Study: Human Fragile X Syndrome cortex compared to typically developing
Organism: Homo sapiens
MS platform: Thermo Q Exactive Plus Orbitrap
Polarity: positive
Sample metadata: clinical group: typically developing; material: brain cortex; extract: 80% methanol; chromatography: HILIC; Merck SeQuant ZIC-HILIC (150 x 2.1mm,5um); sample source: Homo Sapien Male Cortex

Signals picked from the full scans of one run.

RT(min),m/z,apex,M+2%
2.79,159.157,7.9e4,-
2.79,242.175,5.6e4,-
2.79,168.138,4.1e4,-
2.79,199.217,3.8e4,-
2.82,247.107,8.3e4,-
2.82,186.185,5.1e4,-
2.84,170.027,1.0e5,-
2.84,204.051,8.4e4,-
2.84,294.144,3.5e4,-
2.86,198.112,1.1e5,-
2.86,174.022,9.7e4,-
2.86,118.069,5.6e4,-
2.86,170.045,4.2e4,-
2.89,205.072,1.3e5,-
2.89,175.062,8.4e4,-
2.89,124.112,4.9e4,-
2.91,202.107,1.1e5,-
2.91,253.216,5.4e4,-
2.91,199.108,4.5e4,-
2.94,277.118,2.1e5,-
2.94,131.118,1.0e5,-
2.94,187.144,5.4e4,-
2.94,95.049,4.8e4,-
2.96,208.133,5.7e4,-
2.96,218.211,5.0e4,-
2.98,190.050,3.6e5,-
2.98,79.022,2.3e5,-
2.98,105.045,1.1e5,-
2.98,312.362,1.1e5,-
2.98,229.118,9.6e4,-
2.98,373.321,9.4e4,-
2.98,164.082,5.4e4,-
2.98,204.087,5.3e4,-
2.98,93.070,4.1e4,-
3.01,103.956,6.2e5,-
3.01,228.232,4.7e5,-
3.01,264.268,4.5e5,-
3.01,183.185,3.9e5,-
3.01,368.425,3.7e5,-
3.01,105.954,2.9e5,-
3.01,224.914,2.4e5,-
3.01,133.076,2.2e5,-
3.01,284.294,2.0e5,-
3.01,137.107,1.7e5,-
3.01,226.912,1.7e5,-
3.01,393.297,1.6e5,-
3.01,444.404,1.4e5,-
3.01,150.077,1.3e5,-
3.01,78.034,1.3e5,-
3.01,423.130,1.2e5,-
3.01,89.071,1.2e5,-
3.01,127.123,1.2e5,-
3.01,290.074,1.1e5,-
3.01,340.393,1.1e5,-
3.01,206.065,9.2e4,-
3.01,382.041,9.0e4,-
3.01,188.107,8.9e4,-
3.01,214.253,8.8e4,-
3.01,198.185,6.2e4,-
3.01,278.121,4.8e4,-
3.01,188.070,4.5e4,-
3.01,211.133,3.8e4,-
3.03,119.086,5.2e5,-
3.03,123.061,5.0e5,-
3.03,123.063,4.3e5,-
3.03,96.045,4.3e5,-
3.03,123.046,4.2e5,-
3.03,119.060,3.2e5,-
3.03,123.066,2.3e5,-
3.03,287.100,2.2e5,-
3.03,84.045,2.2e5,-
3.03,235.119,1.3e5,-
3.03,167.093,9.2e4,-
3.03,297.154,8.7e4,-
3.03,217.106,7.5e4,-
3.03,191.164,6.6e4,-
3.03,300.191,6.4e4,-
3.03,116.062,6.0e4,-
3.03,316.186,4.1e4,-
3.06,136.039,6.6e5,-
3.06,123.071,3.4e5,-
3.06,123.044,2.5e5,-
3.06,79.042,1.5e5,-
3.06,176.092,8.2e4,-
3.06,417.376,7.6e4,-
3.06,76.076,6.7e4,-
3.06,366.212,4.6e4,-
3.08,123.070,3.9e5,-
3.08,259.107,3.4e5,-
3.08,284.331,2.4e5,-
3.08,123.100,1.7e5,-
3.08,214.053,1.5e5,-
3.08,267.133,1.0e5,-
3.08,201.069,7.6e4,-
3.08,204.142,7.1e4,-
3.08,276.090,6.0e4,-
3.08,120.066,5.8e4,-
3.08,270.079,5.3e4,-
3.08,106.029,5.2e4,-
3.08,99.056,5.1e4,-
3.08,279.232,4.7e4,-
3.10,123.047,3.5e5,-
3.10,123.064,3.2e5,-
3.10,123.042,3.0e5,-
3.10,170.093,5.9e4,-
3.10,109.065,4.7e4,-
3.10,232.064,4.5e4,-
3.13,154.050,1.6e5,-
3.13,266.138,4.6e4,-
3.13,124.112,4.4e4,-
3.15,92.037,5.0e5,-
3.15,202.180,2.5e5,-
3.15,148.097,1.4e5,-
3.15,262.074,1.1e5,-
3.15,262.110,7.2e4,-
3.15,97.040,7.0e4,-
3.15,108.045,6.3e4,-
3.15,274.274,4.9e4,-
3.15,147.080,3.9e4,-
3.18,114.128,5.1e5,-
3.18,243.185,4.5e5,-
3.18,183.185,4.1e5,-
3.18,115.087,3.8e5,-
3.18,112.076,3.4e5,-
3.18,131.064,2.9e5,-
3.18,200.143,2.8e5,-
3.18,131.016,2.2e5,-
3.18,73.077,1.5e5,-
3.18,183.095,1.2e5,-
3.18,192.138,1.2e5,-
3.18,177.041,1.2e5,-
3.18,108.081,1.0e5,-
3.18,156.138,7.1e4,-
3.18,232.169,7.1e4,-
3.18,138.055,6.8e4,-
3.18,222.112,6.1e4,-
3.18,330.202,5.7e4,-
3.18,120.066,5.4e4,-
3.18,420.331,5.2e4,-
3.18,128.053,5.2e4,-
3.18,136.085,3.5e4,-
3.20,250.093,4.5e5,-
3.20,205.064,2.4e5,-
3.20,244.154,1.5e5,-
3.20,127.087,9.0e4,-
3.20,284.961,7.8e4,-
3.20,76.022,4.4e4,-
3.22,173.100,2.9e5,-
3.22,188.092,1.5e5,-
3.22,220.133,4.5e4,-
3.25,149.046,2.7e5,-
3.25,121.029,4.4e4,-
3.25,255.132,4.0e4,-
3.27,85.011,4.3e5,-
3.27,131.016,2.6e5,-
3.27,166.097,5.9e4,-
3.27,919.489,5.2e4,-
3.27,82.066,3.7e4,-
3.30,103.956,5.5e5,-
3.30,159.075,1.5e5,-
3.30,284.294,1.1e5,-
3.30,559.564,1.0e5,-
3.30,105.111,9.8e4,-
3.30,209.107,9.4e4,-
3.30,126.055,6.6e4,-
3.30,187.107,6.3e4,-
3.30,186.185,5.0e4,-
3.32,194.085,4.6e5,-
3.32,168.069,2.0e5,-
3.32,281.149,9.1e4,-
3.32,136.112,6.7e4,-
3.32,196.133,4.0e4,-
3.32,165.091,4.0e4,-
3.32,111.081,3.7e4,-
3.35,150.038,2.4e5,-
3.35,173.038,1.4e5,-
3.35,112.022,9.1e4,-
3.35,115.050,8.8e4,-
3.35,157.097,6.0e4,-
3.35,215.094,5.0e4,-
3.37,132.048,5.1e5,-
3.37,119.086,4.0e5,-
3.37,223.107,2.1e5,-
3.37,212.104,1.0e5,-
3.37,163.042,8.0e4,-
3.39,236.095,1.6e5,-
3.39,117.102,8.9e4,-
3.39,190.071,6.1e4,-
3.39,128.053,4.1e4,-
3.39,292.121,3.7e4,-
3.42,102.038,3.1e5,-
3.42,232.027,7.7e4,-
3.42,101.116,5.4e4,-
3.42,152.054,4.8e4,-
3.42,183.113,4.1e4,-
3.42,206.048,4.1e4,-
3.42,199.096,3.8e4,-
3.42,366.212,3.5e4,-
3.42,111.117,3.3e4,-
3.44,204.087,7.6e4,-
